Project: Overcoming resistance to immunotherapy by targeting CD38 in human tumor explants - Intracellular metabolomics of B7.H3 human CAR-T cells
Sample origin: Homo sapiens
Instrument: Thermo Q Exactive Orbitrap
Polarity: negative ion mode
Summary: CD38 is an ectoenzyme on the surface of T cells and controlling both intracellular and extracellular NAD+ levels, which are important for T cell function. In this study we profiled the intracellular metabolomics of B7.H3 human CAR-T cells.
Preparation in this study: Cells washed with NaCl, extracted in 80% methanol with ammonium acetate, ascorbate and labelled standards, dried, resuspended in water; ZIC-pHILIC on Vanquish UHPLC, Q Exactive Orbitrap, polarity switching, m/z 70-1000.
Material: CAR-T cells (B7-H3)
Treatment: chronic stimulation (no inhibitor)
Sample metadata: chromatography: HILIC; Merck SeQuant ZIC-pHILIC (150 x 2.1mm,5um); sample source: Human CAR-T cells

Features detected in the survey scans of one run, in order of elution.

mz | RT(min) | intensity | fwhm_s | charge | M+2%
359.061 | 7.19 | 6.2e5 | 14 | - | -
292.067 | 7.19 | 3.5e5 | 17 | - | -
367.051 | 7.19 | 2.0e5 | 8 | - | -
327.019 | 7.19 | 1.6e5 | 8 | - | -
202.052 | 7.19 | 1.5e5 | 6 | - | -
364.052 | 7.19 | 1.5e5 | 15 | - | -
301.067 | 7.21 | 9.9e5 | 13 | 1 | -
217.035 | 7.21 | 8.5e5 | 15 | - | -
245.030 | 7.21 | 7.8e5 | 16 | - | -
215.067 | 7.21 | 7.7e5 | 12 | - | -
182.009 | 7.21 | 6.1e5 | 12 | 1 | -
169.061 | 7.21 | 5.9e5 | 17 | - | -
88.004 | 7.21 | 4.0e5 | 19 | - | -
121.082 | 7.21 | 3.3e5 | 10 | - | -
323.050 | 7.21 | 2.4e5 | 8 | - | -
467.067 | 7.21 | 1.6e5 | 19 | - | -
174.016 | 7.21 | 1.4e5 | 6 | - | -
196.025 | 7.21 | 1.4e5 | 35 | - | -
197.045 | 7.23 | 3.2e5 | 10 | - | -
216.091 | 7.23 | 1.9e5 | 10 | - | -
369.046 | 7.23 | 1.6e5 | 9 | - | -
319.066 | 7.25 | 1.1e6 | 14 | 1 | -
123.902 | 7.25 | 4.1e5 | 56 | - | -
241.035 | 7.25 | 3.8e5 | 16 | - | -
241.046 | 7.25 | 3.7e5 | 10 | - | -
226.996 | 7.25 | 1.8e5 | 14 | - | -
353.036 | 7.25 | 1.7e5 | 19 | - | -
439.089 | 7.27 | 3.4e5 | 15 | - | -
125.899 | 7.27 | 1.6e5 | 15 | - | -
88.040 | 7.27 | 1.6e5 | 23 | - | -
126.905 | 7.29 | 7.6e5 | 9 | - | -
113.996 | 7.29 | 6.2e5 | 12 | 1 | -
284.040 | 7.29 | 5.4e5 | 15 | - | -
215.837 | 7.29 | 1.5e5 | 7 | - | -
162.960 | 7.30 | 3.6e5 | 37 | - | -
145.050 | 7.30 | 2.9e5 | 12 | - | -
176.020 | 7.30 | 1.6e5 | 57 | - | -
137.035 | 7.32 | 6.7e5 | 28 | - | -
130.998 | 7.32 | 4.5e5 | 10 | - | -
100.040 | 7.32 | 3.9e5 | 20 | - | -
228.931 | 7.32 | 2.5e5 | 34 | - | -
171.041 | 7.32 | 1.6e5 | 30 | - | -
203.056 | 7.34 | 3.8e5 | 17 | - | -
425.057 | 7.34 | 2.9e5 | 12 | - | -
187.097 | 7.34 | 2.2e5 | 23 | - | -
102.056 | 7.34 | 1.9e5 | 59 | - | -
85.029 | 7.36 | 6.8e5 | 16 | - | -
391.032 | 7.36 | 6.6e5 | 9 | 1 | -
293.996 | 7.36 | 6.6e5 | 12 | - | -
361.077 | 7.36 | 4.6e5 | 28 | 1 | -
318.063 | 7.36 | 2.2e5 | 9 | - | -
213.051 | 7.36 | 1.8e5 | 14 | - | -
104.035 | 7.36 | 1.7e5 | 16 | - | -
390.036 | 7.36 | 1.5e5 | 7 | - | -
227.067 | 7.38 | 4.6e5 | 25 | - | -
391.088 | 7.38 | 2.5e5 | 32 | - | -
119.066 | 7.38 | 2.1e5 | 10 | - | -
298.913 | 7.40 | 1.9e5 | 37 | - | -
371.974 | 7.42 | 6.3e5 | 15 | - | -
248.077 | 7.42 | 3.9e5 | 60 | - | -
450.947 | 7.42 | 2.4e5 | 15 | - | -
194.939 | 7.42 | 2.0e5 | 29 | - | -
174.954 | 7.42 | 1.7e5 | 75 | - | -
303.035 | 7.44 | 1.0e6 | 32 | - | -
447.089 | 7.44 | 9.4e5 | 10 | 1 | -
201.004 | 7.44 | 5.4e5 | 13 | - | -
455.074 | 7.44 | 3.8e5 | 10 | 1 | -
379.122 | 7.44 | 2.7e5 | 21 | - | -
228.051 | 7.46 | 8.0e5 | 15 | - | -
182.045 | 7.46 | 2.8e5 | 28 | - | -
359.035 | 7.46 | 2.1e5 | 13 | - | -
193.061 | 7.46 | 2.0e5 | 14 | - | -
243.014 | 7.46 | 1.8e5 | 16 | - | -
132.867 | 7.46 | 1.8e5 | 31 | - | -
257.924 | 7.46 | 1.5e5 | 51 | - | -
125.900 | 7.46 | 1.4e5 | 19 | - | -
181.061 | 7.48 | 4.4e5 | 16 | - | -
225.051 | 7.48 | 4.2e5 | 14 | - | -
277.044 | 7.48 | 3.4e5 | 14 | - | -
569.107 | 7.48 | 2.4e5 | 9 | - | -
519.116 | 7.48 | 1.9e5 | 9 | - | -
437.013 | 7.48 | 1.8e5 | 13 | - | -
159.066 | 7.48 | 1.6e5 | 13 | - | -
460.077 | 7.50 | 2.0e5 | 19 | - | -
95.025 | 7.50 | 1.4e5 | 15 | - | -
525.116 | 7.52 | 8.1e5 | 10 | 1 | -
461.073 | 7.52 | 7.5e5 | 23 | - | -
265.056 | 7.52 | 4.7e5 | 19 | - | -
575.106 | 7.52 | 4.4e5 | 13 | 1 | -
183.029 | 7.52 | 3.4e5 | 52 | - | -
225.040 | 7.52 | 2.2e5 | 52 | - | -
204.075 | 7.52 | 1.7e5 | 17 | - | -
349.051 | 7.52 | 1.5e5 | 10 | - | -
191.046 | 7.52 | 1.5e5 | 15 | - | -
182.093 | 7.54 | 1.4e6 | 14 | - | -
141.019 | 7.54 | 8.2e5 | 51 | - | -
183.041 | 7.54 | 6.2e5 | 61 | - | -
185.009 | 7.54 | 3.9e5 | 20 | - | -
180.077 | 7.54 | 3.9e5 | 13 | - | -
389.072 | 7.54 | 3.3e5 | 20 | - | -
